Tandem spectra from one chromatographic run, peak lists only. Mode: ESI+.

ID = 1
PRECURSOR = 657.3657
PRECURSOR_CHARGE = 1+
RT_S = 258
mass	intensity [%]
657.3646	100

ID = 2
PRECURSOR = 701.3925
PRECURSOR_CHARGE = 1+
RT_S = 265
mass	intensity [%]
701.3907	100
701.4937	3
701.5419	3

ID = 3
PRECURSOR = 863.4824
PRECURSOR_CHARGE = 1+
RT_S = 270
mass	intensity [%]
863.4794	100
863.6209	4
863.6873	4

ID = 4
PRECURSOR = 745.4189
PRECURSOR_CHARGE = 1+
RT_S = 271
mass	intensity [%]
745.4168	100
745.5303	4
745.5838	4

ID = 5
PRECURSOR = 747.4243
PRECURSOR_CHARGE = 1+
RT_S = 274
mass	intensity [%]
746.4196	100
747.4222	99

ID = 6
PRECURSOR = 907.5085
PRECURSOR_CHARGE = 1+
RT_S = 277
mass	intensity [%]
907.5047	100
907.6583	4
907.7264	3

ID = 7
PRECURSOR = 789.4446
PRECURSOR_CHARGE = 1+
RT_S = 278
mass	intensity [%]
789.4418	100
789.6232	3

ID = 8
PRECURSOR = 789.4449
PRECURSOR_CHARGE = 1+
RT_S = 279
mass	intensity [%]
789.4425	100
789.5658	4
789.6237	4

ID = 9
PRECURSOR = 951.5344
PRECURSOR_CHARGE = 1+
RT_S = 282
mass	intensity [%]
951.5312	100
951.6943	3
951.7717	3

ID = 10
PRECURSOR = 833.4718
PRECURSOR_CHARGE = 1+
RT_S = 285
mass	intensity [%]
833.4690	100
833.6047	3
833.6667	3

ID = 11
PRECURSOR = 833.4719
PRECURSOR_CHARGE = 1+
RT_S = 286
mass	intensity [%]
833.4679	100
833.6022	3
833.6647	3

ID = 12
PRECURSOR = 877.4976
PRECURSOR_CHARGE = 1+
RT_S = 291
mass	intensity [%]
877.4936	100
877.7059	3

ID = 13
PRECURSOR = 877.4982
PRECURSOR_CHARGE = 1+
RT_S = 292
mass	intensity [%]
505.5841	1
877.4938	100

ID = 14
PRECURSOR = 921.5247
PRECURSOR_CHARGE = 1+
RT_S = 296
mass	intensity [%]
921.5203	100
921.6758	4
921.7485	4

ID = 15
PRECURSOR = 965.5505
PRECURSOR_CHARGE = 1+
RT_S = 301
mass	intensity [%]
965.5464	100
965.7119	4
965.7917	4

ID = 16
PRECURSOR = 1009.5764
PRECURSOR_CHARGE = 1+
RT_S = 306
mass	intensity [%]
1009.5720	100
1009.7513	5
1009.8327	4

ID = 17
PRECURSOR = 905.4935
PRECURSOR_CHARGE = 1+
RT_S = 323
mass	intensity [%]
177.1915	1
560.1583	1
798.0962	1
851.3406	1
905.4935	100

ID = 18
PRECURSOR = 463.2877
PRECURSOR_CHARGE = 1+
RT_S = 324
mass	intensity [%]
58.0648	46
123.1164	58
140.1431	100

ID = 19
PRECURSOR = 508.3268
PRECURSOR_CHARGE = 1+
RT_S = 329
mass	intensity [%]
110.0959	9
416.3140	2
434.3251	12
472.3033	8
490.3149	60
508.3314	100

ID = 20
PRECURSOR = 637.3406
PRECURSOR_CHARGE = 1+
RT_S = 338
mass	intensity [%]
637.3388	100

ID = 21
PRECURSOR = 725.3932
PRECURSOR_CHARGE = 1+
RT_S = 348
mass	intensity [%]
725.3904	100

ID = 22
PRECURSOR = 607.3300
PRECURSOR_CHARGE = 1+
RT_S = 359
mass	intensity [%]
607.3281	100

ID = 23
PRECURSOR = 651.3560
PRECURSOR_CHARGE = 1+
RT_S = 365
mass	intensity [%]
651.3538	100
651.4885	3

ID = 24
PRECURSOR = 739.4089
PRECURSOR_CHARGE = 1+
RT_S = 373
mass	intensity [%]
739.4059	100

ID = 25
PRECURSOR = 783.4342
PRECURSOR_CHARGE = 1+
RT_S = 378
mass	intensity [%]
783.4319	100

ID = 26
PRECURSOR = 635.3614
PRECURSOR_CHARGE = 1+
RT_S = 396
mass	intensity [%]
635.3591	100

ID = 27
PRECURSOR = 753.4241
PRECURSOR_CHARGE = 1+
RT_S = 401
mass	intensity [%]
753.4219	100
753.5907	3

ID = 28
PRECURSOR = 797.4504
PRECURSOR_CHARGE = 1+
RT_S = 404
mass	intensity [%]
797.4478	100

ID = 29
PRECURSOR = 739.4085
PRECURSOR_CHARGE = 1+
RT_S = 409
mass	intensity [%]
551.2977	1
739.4057	100

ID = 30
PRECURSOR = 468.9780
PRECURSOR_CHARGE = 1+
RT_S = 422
mass	intensity [%]
169.0128	6
174.0672	13
175.0747	5
176.0785	1
186.0155	2
300.9713	1
324.0625	1
326.9508	1
342.0727	1
468.9768	100

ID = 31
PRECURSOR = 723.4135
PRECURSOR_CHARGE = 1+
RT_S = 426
mass	intensity [%]
723.4116	100

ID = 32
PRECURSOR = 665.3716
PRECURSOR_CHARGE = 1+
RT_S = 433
mass	intensity [%]
665.3690	100

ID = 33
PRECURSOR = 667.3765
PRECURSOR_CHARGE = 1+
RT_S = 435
mass	intensity [%]
666.3729	20
667.3760	100

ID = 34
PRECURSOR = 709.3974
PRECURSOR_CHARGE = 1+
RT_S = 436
mass	intensity [%]
507.2756	1
709.3951	100

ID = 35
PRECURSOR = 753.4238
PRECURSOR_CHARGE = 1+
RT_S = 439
mass	intensity [%]
753.4208	100
753.5419	3
753.5899	3

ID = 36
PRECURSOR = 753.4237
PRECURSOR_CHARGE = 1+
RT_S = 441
mass	intensity [%]
551.2995	1
753.4219	100

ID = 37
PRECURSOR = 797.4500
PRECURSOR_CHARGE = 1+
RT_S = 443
mass	intensity [%]
797.4467	100
797.5737	3
797.6293	3

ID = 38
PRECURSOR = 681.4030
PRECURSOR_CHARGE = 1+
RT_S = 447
mass	intensity [%]
463.2508	1
681.4003	100

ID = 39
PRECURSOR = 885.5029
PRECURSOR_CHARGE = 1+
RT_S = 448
mass	intensity [%]
52.9438	1
56.0503	1
60.0650	1
70.0890	1
77.0231	1
89.0589	1
98.8533	1
133.0844	1
181.2260	1
184.0714	1
225.1468	2
315.0945	1
333.3946	1
355.1915	1
472.4401	1
595.3442	1
643.0282	1
653.9080	1
723.4167	1
885.4992	100

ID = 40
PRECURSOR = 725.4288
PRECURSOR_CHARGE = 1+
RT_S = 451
mass	intensity [%]
725.4263	100

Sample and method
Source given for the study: environmental samples
Instrument: LTQ Orbitrap Elite
Study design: Coastal water and aerosol were sampled near a polluted river mouth and a reference pier to test whether coastal water pollution transfers to the air in sea spray aerosol. Non-targeted LC-MS/MS profiled dissolved organic matter in water and aerosol extracts from several sites.
Sample: latitude and longitude as deposited: 32.63 N, 117.14 W; method: LC-MS/MS positive mode, LTQ Orbitrap Elite; material: seawater or river water; extract: PPL solid-phase extraction; setting: surf zone
Project: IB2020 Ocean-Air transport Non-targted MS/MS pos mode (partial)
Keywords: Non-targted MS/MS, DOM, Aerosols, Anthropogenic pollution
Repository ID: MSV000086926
